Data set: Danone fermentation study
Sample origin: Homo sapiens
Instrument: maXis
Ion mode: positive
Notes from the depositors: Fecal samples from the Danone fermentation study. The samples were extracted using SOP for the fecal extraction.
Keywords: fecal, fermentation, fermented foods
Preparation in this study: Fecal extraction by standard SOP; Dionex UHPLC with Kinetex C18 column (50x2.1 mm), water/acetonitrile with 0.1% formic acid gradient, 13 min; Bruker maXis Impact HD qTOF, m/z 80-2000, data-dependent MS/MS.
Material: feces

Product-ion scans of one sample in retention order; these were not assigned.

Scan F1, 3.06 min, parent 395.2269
89.0595 = 999
133.0871 = 735
188.1019 = 675
166.0900 = 442
144.0784 = 359
177.1136 = 330
232.1326 = 197
262.1548 = 195
155.0993 = 152
225.1504 = 124
376.1920 = 115
393.2339 = 99
137.0614 = 85
171.0664 = 79

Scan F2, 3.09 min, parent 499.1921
499.1922 = 999
301.1626 = 114
107.0524 = 110
347.1238 = 90
497.2272 = 88
343.0924 = 72
423.0835 = 72
187.1133 = 66
86.0968 = 64
291.1248 = 64
348.1095 = 64
447.2168 = 64
496.1418 = 64
263.0666 = 62

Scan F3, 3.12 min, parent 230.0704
230.0707 = 999
105.0335 = 532
215.0224 = 276
197.0119 = 217
150.0629 = 138
179.0019 = 126
149.0596 = 115
106.0367 = 79
181.0366 = 75
163.0265 = 70
225.0646 = 53
160.9901 = 49
207.0523 = 37
212.0996 = 22

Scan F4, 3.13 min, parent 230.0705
230.0708 = 999
105.0333 = 559
215.0235 = 388
197.0109 = 224
179.0013 = 174
149.0594 = 168
150.0644 = 110
106.0367 = 79
207.0552 = 75
181.0391 = 67
160.9914 = 59
225.0653 = 52
163.0310 = 43
145.0168 = 36

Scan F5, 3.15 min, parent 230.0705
230.0705 = 999
105.0337 = 596
215.0223 = 298
197.0116 = 201
179.0019 = 137
149.0601 = 122
150.0623 = 97
225.0668 = 77
106.0366 = 75
163.0282 = 73
160.9911 = 73
207.0555 = 57
181.0384 = 54
212.1003 = 32

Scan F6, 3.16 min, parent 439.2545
233.0777 = 999
133.0853 = 164
89.0600 = 150
166.0898 = 87
188.1017 = 76
144.0775 = 57
230.0699 = 51
210.1162 = 41
177.1133 = 37
149.0583 = 36
283.0325 = 28
437.2378 = 24
155.0994 = 24
221.1375 = 23

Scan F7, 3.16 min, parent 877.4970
877.4981 = 999
89.0600 = 35
561.1873 = 19
565.1550 = 18
184.0791 = 17
646.2265 = 15
91.0388 = 14
152.0803 = 14
333.1515 = 14
591.0634 = 14
604.0990 = 14
347.1276 = 13
775.2135 = 13
455.1349 = 13

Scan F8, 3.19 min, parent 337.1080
337.1051 = 999
230.0721 = 216
105.0333 = 29
231.0720 = 27
285.0611 = 23
197.0122 = 19
335.1069 = 17
215.0234 = 16
335.1855 = 16
232.0699 = 15
149.0592 = 13
286.0610 = 13
262.0855 = 11
191.9228 = 11

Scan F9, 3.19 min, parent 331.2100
331.2097 = 999
149.0590 = 677
329.1967 = 121
105.0348 = 87
230.0707 = 45
210.1095 = 36
99.0812 = 31
150.0626 = 28
285.0267 = 25
228.0986 = 24
99.0426 = 24
149.1059 = 24
215.0203 = 22
107.0902 = 20

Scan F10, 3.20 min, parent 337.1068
337.1042 = 999
230.0717 = 107
105.0339 = 48
285.0659 = 21
197.0153 = 17
207.0540 = 13
221.0748 = 12
291.1311 = 10
233.0593 = 10
225.2813 = 10
231.0756 = 10
313.0483 = 10
332.1580 = 10
175.0730 = 9

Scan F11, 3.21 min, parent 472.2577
472.2575 = 999
89.0601 = 107
133.0876 = 97
469.2519 = 91
469.7538 = 70
233.0743 = 63
261.1082 = 60
177.1131 = 59
210.1168 = 57
470.2705 = 51
144.0780 = 40
461.2719 = 36
232.1361 = 36
265.1441 = 32

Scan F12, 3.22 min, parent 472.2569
472.2571 = 999
261.1081 = 175
166.0896 = 147
233.0728 = 136
470.2594 = 135
469.2444 = 134
469.7530 = 128
469.7858 = 112
265.1364 = 95
133.0849 = 94
461.2730 = 94
210.1158 = 78
188.1007 = 56
211.0341 = 45

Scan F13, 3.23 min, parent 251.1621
251.1621 = 999
151.1181 = 83
133.1022 = 58
93.0674 = 55
139.0380 = 53
167.1051 = 53
233.1443 = 53
235.1644 = 53
182.0751 = 51
189.1621 = 51
211.1014 = 51
147.1167 = 49
186.0381 = 49
155.1112 = 45

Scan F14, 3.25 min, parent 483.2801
89.0594 = 999
133.0869 = 800
188.1027 = 533
166.0898 = 398
210.1171 = 297
232.1269 = 289
199.1218 = 255
144.0772 = 251
177.1117 = 194
221.1359 = 186
243.1555 = 142
483.2796 = 137
178.1169 = 112
480.7956 = 108

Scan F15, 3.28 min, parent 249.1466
249.1455 = 999
245.1120 = 113
105.0271 = 96
207.1090 = 96
142.0604 = 89
180.1095 = 86
224.9501 = 86
220.1012 = 82
185.0449 = 77
175.0646 = 72
233.1520 = 72
217.0616 = 70
124.9915 = 67
191.1052 = 67

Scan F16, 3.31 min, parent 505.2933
177.1115 = 999
133.0839 = 790
144.0764 = 517
89.0579 = 379
210.1151 = 366
166.0916 = 286
232.1319 = 228
178.1164 = 164
197.0126 = 164
188.1039 = 161
127.1045 = 138
243.1448 = 138
209.0764 = 132
221.1393 = 132

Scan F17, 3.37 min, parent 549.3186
337.1048 = 999
89.0595 = 177
338.1062 = 171
133.0854 = 143
233.0786 = 110
177.1127 = 100
166.0901 = 92
254.1411 = 85
221.1407 = 69
144.0772 = 68
549.3218 = 68
232.1290 = 60
188.1032 = 54
276.1571 = 48

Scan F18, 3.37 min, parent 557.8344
557.8336 = 999
549.8196 = 462
133.0851 = 372
177.1100 = 340
549.3199 = 340
89.0591 = 309
221.1384 = 220
232.1344 = 194
188.1034 = 181
259.0866 = 157
166.0845 = 135
241.0767 = 124
305.1553 = 118
555.7995 = 115

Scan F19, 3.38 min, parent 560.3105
560.3112 = 999
557.3077 = 91
549.3162 = 87
337.1137 = 86
557.8050 = 80
558.3300 = 80
549.8246 = 63
133.0822 = 57
89.0575 = 37
276.1595 = 35
233.0776 = 34
349.1661 = 34
188.1066 = 29
254.1401 = 28

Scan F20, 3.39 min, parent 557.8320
557.8288 = 999
177.1132 = 923
89.0610 = 488
549.8221 = 475
549.3148 = 466
556.1839 = 448
555.1958 = 385
144.0767 = 327
133.0872 = 318
337.1047 = 305
149.0566 = 300
207.0514 = 282
232.1377 = 260
243.1521 = 246

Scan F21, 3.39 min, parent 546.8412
337.1049 = 999
233.0781 = 160
338.1116 = 134
89.0590 = 121
133.0851 = 116
210.1168 = 63
177.1117 = 52
166.0931 = 41
339.1067 = 36
188.1069 = 35
254.1452 = 32
232.1278 = 29
265.1628 = 29
243.1587 = 26

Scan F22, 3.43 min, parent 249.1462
249.1465 = 999
239.0906 = 107
150.0606 = 49
128.0614 = 40
156.0886 = 39
163.0761 = 39
229.0607 = 37
202.1337 = 34
169.0376 = 31
105.0343 = 30
129.0477 = 28
240.1446 = 28

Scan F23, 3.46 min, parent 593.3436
343.1658 = 999
344.1725 = 677
591.3181 = 599
307.1672 = 593
593.3354 = 352
133.0875 = 298
283.1710 = 226
89.0601 = 221
349.1842 = 142
361.1770 = 142
308.1689 = 136
133.0484 = 135
285.1618 = 115
345.1724 = 112

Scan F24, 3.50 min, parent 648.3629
337.1045 = 999
648.3612 = 711
338.1064 = 122
645.8859 = 120
89.0593 = 117
646.3875 = 95
637.3695 = 57
177.1147 = 45
637.8828 = 41
645.3360 = 41
333.1637 = 37
645.3646 = 35
254.1493 = 29
267.0496 = 28

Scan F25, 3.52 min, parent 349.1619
349.1632 = 999
347.1525 = 91
301.1188 = 71
101.0758 = 63
202.0841 = 58
157.1192 = 56
197.1211 = 56
98.9692 = 55
131.0016 = 55
166.0627 = 51
235.1464 = 51
153.0809 = 48
324.1553 = 48
170.9234 = 46

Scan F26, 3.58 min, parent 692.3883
692.3892 = 999
689.9082 = 283
89.0590 = 269
144.0751 = 126
349.1652 = 120
690.4254 = 110
365.1924 = 97
477.1408 = 93
337.1023 = 89
349.1976 = 83
168.1075 = 81
578.9086 = 79
681.9012 = 79
293.1725 = 77

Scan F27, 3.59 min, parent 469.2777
133.0854 = 999
177.1177 = 452
467.2557 = 402
89.0586 = 332
124.0813 = 291
166.0863 = 241
146.0917 = 238
80.0531 = 223
111.0754 = 217
188.1021 = 176
144.0782 = 162
191.1363 = 156
467.3059 = 144
392.2371 = 132

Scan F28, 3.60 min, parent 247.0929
247.0965 = 999
95.0865 = 137
233.0548 = 118
105.0377 = 115
155.1152 = 111
97.0211 = 105
168.0635 = 99
192.0901 = 99
228.0854 = 95
214.1169 = 89
197.0220 = 86
82.9824 = 83
169.1211 = 80
238.0863 = 76

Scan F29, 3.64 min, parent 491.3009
133.0849 = 999
177.1110 = 681
155.1007 = 566
89.0582 = 514
124.0793 = 207
102.0675 = 187
80.0550 = 175
87.0404 = 165
90.0659 = 157
243.1523 = 157
489.2511 = 150
203.1267 = 125
210.1137 = 125
486.2979 = 123

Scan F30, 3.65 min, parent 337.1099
337.1049 = 999
335.1829 = 109
208.0923 = 11
276.1164 = 7
260.1345 = 7
335.2546 = 7
332.0621 = 6
335.1081 = 6
165.1288 = 6
107.8765 = 6
204.0441 = 6
149.1326 = 5
127.0754 = 5
133.0882 = 5
